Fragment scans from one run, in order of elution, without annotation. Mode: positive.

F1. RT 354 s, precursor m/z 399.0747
strong (>30%): 105.0337 149.0596 197.0120 399.0744
medium (5-30%): 56.9655 84.9601 179.0014 215.0224 220.0277 267.0536 371.0798
weak (<5%): 160.9902 202.0172 389.0898

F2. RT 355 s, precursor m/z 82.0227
strong (>30%): 56.9655
medium (5-30%): 58.5055 67.5105 72.5955 76.5156
weak (<5%): 50.3066

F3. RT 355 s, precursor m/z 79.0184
strong (>30%): 63.9984 79.0218
medium (5-30%): 61.0114 71.0878 77.1544
weak (<5%): 58.9220 60.3634

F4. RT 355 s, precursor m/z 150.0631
strong (>30%): 106.0371 150.0630
medium (5-30%): 105.0338
weak (<5%): 96.0528 122.0192

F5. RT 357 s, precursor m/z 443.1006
strong (>30%): 105.0337 149.0596 197.0120 443.1004
medium (5-30%): 56.9655 163.0280 179.0009 215.0225 220.0285 267.0535 311.0797 415.1039
weak (<5%): 285.0634 293.0686

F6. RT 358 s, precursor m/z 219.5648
strong (>30%): 105.0337
medium (5-30%): 56.9655 95.0494 163.0275 179.0013 197.0119 215.0221
weak (<5%): 53.0393 106.0370 119.0017 198.0153

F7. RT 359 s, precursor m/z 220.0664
strong (>30%): 105.0337
medium (5-30%): 53.0393 56.9655 95.0494 106.0370 163.0273 179.0015 197.0120 215.0224
weak (<5%): 119.0015 198.0158 201.0049

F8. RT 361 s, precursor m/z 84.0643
strong (>30%): 56.0502
weak (<5%): 55.0547 67.0550

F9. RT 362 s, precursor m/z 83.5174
strong (>30%): 56.0503 70.2777
medium (5-30%): 67.8381

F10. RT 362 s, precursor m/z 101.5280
strong (>30%): 56.9655 79.0183
medium (5-30%): 70.0131 88.0235
weak (<5%): 59.0610

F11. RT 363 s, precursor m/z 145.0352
strong (>30%): 122.0192
medium (5-30%): 62.9297 78.9975 97.0079 121.9662 145.0351
weak (<5%): 60.9871 84.9599 103.9559 104.0087 140.0294

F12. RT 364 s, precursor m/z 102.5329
strong (>30%): 56.9655 79.0183
medium (5-30%): 70.0130 88.0235

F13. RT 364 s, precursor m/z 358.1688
strong (>30%): 317.1412 335.1522
medium (5-30%): 56.9655 263.1321 281.1425 326.1471 337.6548 353.1629 358.1681
weak (<5%): 256.0611 291.1273 338.1566 346.6606

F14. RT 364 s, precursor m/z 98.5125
strong (>30%): 56.9655
medium (5-30%): 70.0005
weak (<5%): 57.0454 70.0656

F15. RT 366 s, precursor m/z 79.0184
strong (>30%): 63.9983 79.0217
medium (5-30%): 52.6754 53.6654 55.7542 61.0113 72.1252 75.5965

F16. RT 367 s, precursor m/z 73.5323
strong (>30%): 56.0502 57.0342
medium (5-30%): 56.0583 57.0705 63.7992 70.0961 70.1000

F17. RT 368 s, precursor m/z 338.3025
strong (>30%): 338.3025
weak (<5%): 56.9656 84.9600 314.8790 314.9105

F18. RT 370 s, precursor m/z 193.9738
strong (>30%): 135.0440
medium (5-30%): 58.0658 107.0494
weak (<5%): 56.9654 152.9469 170.9579 176.0706

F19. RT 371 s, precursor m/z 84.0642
strong (>30%): 56.0502
weak (<5%): 67.0548 69.0580 82.0661

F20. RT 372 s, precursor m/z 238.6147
strong (>30%): 56.9655 105.0337 153.0565 162.0617 187.1116 197.0124 227.1060
medium (5-30%): 97.9918 172.0821 181.0878 195.0993 204.1052 213.1093 218.1012

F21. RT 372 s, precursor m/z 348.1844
strong (>30%): 325.1677 343.1789
medium (5-30%): 56.9655 213.0792 307.1573 348.1839
weak (<5%): 71.9099 189.0795 231.0900

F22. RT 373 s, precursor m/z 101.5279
strong (>30%): 56.9655 79.0183
medium (5-30%): 70.0131 88.0235
weak (<5%): 59.0610

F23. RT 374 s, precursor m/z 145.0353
strong (>30%): 122.0193
medium (5-30%): 62.9297 78.9976 97.0079 121.9662 145.0351
weak (<5%): 60.9872 84.9600 103.9561 104.0090 120.0235 140.0299

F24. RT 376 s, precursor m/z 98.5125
strong (>30%): 56.9655
weak (<5%): 57.0454 70.0657

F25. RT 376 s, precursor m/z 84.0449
strong (>30%): 84.0448
medium (5-30%): 56.0502

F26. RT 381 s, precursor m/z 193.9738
strong (>30%): 135.0440
medium (5-30%): 58.0658 107.0493
weak (<5%): 152.9472 170.9577 176.0704

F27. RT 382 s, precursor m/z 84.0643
strong (>30%): 56.0502

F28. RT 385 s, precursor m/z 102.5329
strong (>30%): 56.9655 79.0184
medium (5-30%): 70.0131 70.9900 88.0235

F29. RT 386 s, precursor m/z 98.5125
strong (>30%): 56.9655
weak (<5%): 57.0454 70.0656

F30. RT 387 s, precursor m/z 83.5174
strong (>30%): 56.0501
medium (5-30%): 58.3043

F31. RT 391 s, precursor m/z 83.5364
strong (>30%): 56.0503
medium (5-30%): 51.7356 55.5252 58.4128

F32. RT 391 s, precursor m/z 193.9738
strong (>30%): 135.0440
medium (5-30%): 58.0658 107.0494
weak (<5%): 152.9471 170.9577

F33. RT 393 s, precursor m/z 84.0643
strong (>30%): 56.0502
weak (<5%): 57.0705 67.0549 69.0580

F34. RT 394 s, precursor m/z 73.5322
strong (>30%): 56.0501 57.0342
medium (5-30%): 54.0303 57.0706 71.0717 71.0749

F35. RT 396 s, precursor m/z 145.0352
strong (>30%): 122.0193
medium (5-30%): 62.9297 78.9976 97.0079 121.9662 145.0352
weak (<5%): 60.9871 84.9601 103.9558 104.0089 120.0237 140.0298

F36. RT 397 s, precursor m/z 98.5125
strong (>30%): 56.9655
weak (<5%): 57.0454 70.0658

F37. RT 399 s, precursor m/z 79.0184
strong (>30%): 63.9982 69.6690 79.0217
medium (5-30%): 61.0114 62.0188 69.6649
weak (<5%): 67.9954

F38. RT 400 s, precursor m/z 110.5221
strong (>30%): 87.0044
medium (5-30%): 56.9655 60.0450 72.9377 77.9991 88.0046 88.0234 96.0096 97.0097 99.0136
weak (<5%): 69.0451 79.0183 90.9479 97.0288

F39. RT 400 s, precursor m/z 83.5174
strong (>30%): 56.0502 58.0734 65.0014 67.8917

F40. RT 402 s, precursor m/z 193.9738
strong (>30%): 135.0440
medium (5-30%): 58.0658 107.0493
weak (<5%): 152.9472 170.9576 176.0702

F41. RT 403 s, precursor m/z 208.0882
strong (>30%): 84.9601
medium (5-30%): 102.9705 125.9862 143.9966 167.0126
weak (<5%): 56.9655 120.9808 184.9691

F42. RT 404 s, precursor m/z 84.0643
strong (>30%): 56.0502
weak (<5%): 67.0545

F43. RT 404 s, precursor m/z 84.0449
strong (>30%): 84.0448
medium (5-30%): 56.0502

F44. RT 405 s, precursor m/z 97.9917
strong (>30%): 56.9655
weak (<5%): 57.0455

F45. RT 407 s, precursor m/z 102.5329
strong (>30%): 56.9655 79.0184
medium (5-30%): 70.0130 88.0235

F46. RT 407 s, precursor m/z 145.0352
strong (>30%): 121.9662 122.0193
medium (5-30%): 62.9297 78.9975 97.0079 103.9559 145.0351
weak (<5%): 60.9872 84.9602 104.0091 140.0294

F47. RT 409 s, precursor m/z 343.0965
strong (>30%): 56.9655 149.0484 253.0744 271.0848 279.0535 297.0640
medium (5-30%): 105.0338 131.0380 147.0329 163.0750 197.0120 276.0902 302.0694 320.0801

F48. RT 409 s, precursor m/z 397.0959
strong (>30%): 91.0546
medium (5-30%): 56.9655 149.0483 197.0123 253.0744 271.0855 276.0902 279.0536 297.0638 302.0687 320.0800 397.0949
weak (<5%): 147.0329

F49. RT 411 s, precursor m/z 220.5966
strong (>30%): 56.9655 57.0706 197.0121
medium (5-30%): 90.9770 130.0099 131.0379 144.0206 147.0327 149.0483 153.0255 179.0015 215.0227
weak (<5%): 121.0045 174.9854

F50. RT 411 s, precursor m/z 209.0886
strong (>30%): 84.9601
medium (5-30%): 56.9655 57.0705 85.9636 102.9704 125.9864 143.9968 145.0001 167.0123
weak (<5%): 83.0860 95.0861 107.0853 120.9808 126.9898

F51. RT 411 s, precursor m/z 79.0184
strong (>30%): 63.9985 70.1471 79.0217
medium (5-30%): 61.0113
weak (<5%): 51.2819 55.9690

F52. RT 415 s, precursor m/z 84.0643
strong (>30%): 56.0502
weak (<5%): 64.9653 67.0549

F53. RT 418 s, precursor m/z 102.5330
strong (>30%): 56.9655 79.0184
medium (5-30%): 70.0130 88.0237

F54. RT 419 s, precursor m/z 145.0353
strong (>30%): 121.9662 122.0193
medium (5-30%): 62.9297 84.9603 97.0080 103.9560 145.0351
weak (<5%): 60.9872 78.9976 120.0237 140.0297

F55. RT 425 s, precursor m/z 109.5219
strong (>30%): 87.0045
medium (5-30%): 72.9376 77.9993 96.0097
weak (<5%): 69.0453 86.0068 90.9480 98.0135

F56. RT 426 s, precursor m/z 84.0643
strong (>30%): 56.0502
weak (<5%): 67.0548

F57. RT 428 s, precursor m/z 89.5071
strong (>30%): 72.0813
medium (5-30%): 61.0291 72.0450
weak (<5%): 70.0658

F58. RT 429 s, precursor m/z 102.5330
strong (>30%): 56.9655 79.0183
medium (5-30%): 70.0131 88.0233
weak (<5%): 70.8957 70.8993

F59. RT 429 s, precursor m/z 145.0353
strong (>30%): 62.9298 121.9662 122.0193
medium (5-30%): 69.9207 78.9977 84.9603 97.0079 103.9555 145.0354
weak (<5%): 60.9873 69.9248 104.0089 140.0292

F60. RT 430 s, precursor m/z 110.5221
strong (>30%): 87.0044
medium (5-30%): 56.9655 72.9376 77.9992 88.0045 88.0235 96.0097 97.0098 99.0140
weak (<5%): 60.0450 69.0452 70.0883 79.0182 90.9481

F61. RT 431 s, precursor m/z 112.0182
strong (>30%): 77.0133 89.0023 98.0075
medium (5-30%): 56.9655 61.0403 77.0173 84.0810 86.0185 88.0048 91.0234 97.0096 100.0116 107.0130 112.0182

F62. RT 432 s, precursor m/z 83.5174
strong (>30%): 56.0502 57.1374 65.2477 72.5459 77.1749 77.2839

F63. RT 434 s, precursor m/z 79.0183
strong (>30%): 63.9983 79.0217
medium (5-30%): 61.0113 71.5011 73.1580

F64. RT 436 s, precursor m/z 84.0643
strong (>30%): 56.0502
weak (<5%): 67.0552

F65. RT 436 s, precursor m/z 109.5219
strong (>30%): 87.0044
medium (5-30%): 77.9992 96.0097
weak (<5%): 69.0453 69.9009 72.9376 86.0067 90.9481 98.0137

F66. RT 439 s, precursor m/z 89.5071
strong (>30%): 72.0813
medium (5-30%): 61.0291
weak (<5%): 71.0692 72.0450

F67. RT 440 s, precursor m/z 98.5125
strong (>30%): 56.9655
medium (5-30%): 57.0454 70.0657
weak (<5%): 55.0550

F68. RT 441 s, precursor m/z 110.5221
strong (>30%): 87.0044
medium (5-30%): 72.9376 77.9992 88.0046 88.0235 96.0096 97.0098 99.0138
weak (<5%): 56.9654 60.0451 69.0453 79.0184 90.9481 93.0452

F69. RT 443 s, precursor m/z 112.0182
strong (>30%): 89.0023 98.0075
medium (5-30%): 56.9655 61.0404 70.9888 77.0134 84.0812 86.0186 88.0046 112.0184
weak (<5%): 79.9969 100.0116

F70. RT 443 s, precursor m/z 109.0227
strong (>30%): 86.0068 98.0138
medium (5-30%): 56.9655 67.0548 71.9409 74.9982 77.0018 95.0120 109.0224
weak (<5%): 59.0438 68.0500 70.9423 81.0705

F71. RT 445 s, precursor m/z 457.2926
strong (>30%): 457.2902
medium (5-30%): 413.2790
weak (<5%): 256.9943 345.8876 355.6844 385.1631

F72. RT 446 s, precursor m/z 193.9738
strong (>30%): 135.0440
medium (5-30%): 58.0658 107.0494
weak (<5%): 152.9470 170.9572 176.0706

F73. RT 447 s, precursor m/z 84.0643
strong (>30%): 56.0502
weak (<5%): 67.0546

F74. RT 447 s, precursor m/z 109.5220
strong (>30%): 87.0044
medium (5-30%): 77.9992 96.0097
weak (<5%): 69.0453 72.9376 86.0067 90.9480 98.0137

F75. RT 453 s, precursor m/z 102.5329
strong (>30%): 56.9655 79.0183
medium (5-30%): 70.0131 88.0236

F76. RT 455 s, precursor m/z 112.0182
strong (>30%): 89.0023 98.0076
medium (5-30%): 56.9655 77.0134 97.0097 112.0183
weak (<5%): 56.0502 61.0404 70.0657 84.0812 86.0187 88.0046 95.0245 100.0116

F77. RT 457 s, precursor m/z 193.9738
strong (>30%): 58.0658 135.0440
medium (5-30%): 107.0494
weak (<5%): 152.9469

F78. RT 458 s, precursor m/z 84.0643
strong (>30%): 56.0502
weak (<5%): 67.0548

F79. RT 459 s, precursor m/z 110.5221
strong (>30%): 87.0044 88.0046
medium (5-30%): 56.9655 69.0453 72.9377 77.9992 88.0235 96.0094 97.0098 99.0137
weak (<5%): 60.0450 70.0148 83.0609 90.9479

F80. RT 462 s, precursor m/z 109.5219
strong (>30%): 87.0044
medium (5-30%): 77.9992 96.0096
weak (<5%): 69.0453 72.9376 74.9982 86.0070 90.9480 98.0138

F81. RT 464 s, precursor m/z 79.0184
strong (>30%): 63.9984 79.0218
medium (5-30%): 61.0113 61.5933 62.0189 70.2986 72.3819 76.8916

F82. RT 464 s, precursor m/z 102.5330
strong (>30%): 56.9655 79.0183
medium (5-30%): 70.0131 70.9007 88.0237
weak (<5%): 60.0115 70.8969 91.0278

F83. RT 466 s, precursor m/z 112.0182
strong (>30%): 89.0023 98.0075
medium (5-30%): 88.0043 112.0180
weak (<5%): 56.9656 68.0086 70.0658 77.0133 79.9968 84.0813 86.0183 95.0242 97.0098 100.0141

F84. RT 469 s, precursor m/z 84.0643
strong (>30%): 56.0502
weak (<5%): 52.0681

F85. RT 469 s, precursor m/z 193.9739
strong (>30%): 135.0440
medium (5-30%): 58.0658 107.0494
weak (<5%): 152.9465

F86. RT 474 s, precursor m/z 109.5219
strong (>30%): 87.0044
medium (5-30%): 69.0453 77.9992 96.0097 98.0138
weak (<5%): 72.9376 74.9981 86.0068 89.0087 90.9483

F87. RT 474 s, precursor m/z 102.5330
strong (>30%): 56.9655 79.0184
medium (5-30%): 70.0132 88.0235

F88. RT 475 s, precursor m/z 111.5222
strong (>30%): 88.0047 89.0025 97.0098 98.0075
medium (5-30%): 56.9654 68.0082 70.0658 86.0186 106.0145

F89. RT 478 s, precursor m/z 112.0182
strong (>30%): 89.0023 98.0076 112.0180
weak (<5%): 56.9654 70.0655 77.0132 79.9968 88.0046 95.0243 97.0100 100.0140 100.0290 101.0112 107.0129

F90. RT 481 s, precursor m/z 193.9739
strong (>30%): 58.0658 135.0440
medium (5-30%): 107.0494
weak (<5%): 176.0703

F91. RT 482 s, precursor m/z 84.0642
strong (>30%): 56.0502
weak (<5%): 67.0547

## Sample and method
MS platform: Q Exactive Plus
Preparation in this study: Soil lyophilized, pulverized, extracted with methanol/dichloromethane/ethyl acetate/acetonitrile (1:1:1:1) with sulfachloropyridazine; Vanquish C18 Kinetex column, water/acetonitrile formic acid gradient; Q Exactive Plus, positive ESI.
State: CA
Material: backyard soil
Method: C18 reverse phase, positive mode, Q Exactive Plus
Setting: city: Ladera Ranch
Extract: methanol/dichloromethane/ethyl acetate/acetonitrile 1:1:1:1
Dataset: Universtiy of Oklahoma USA soils 2019
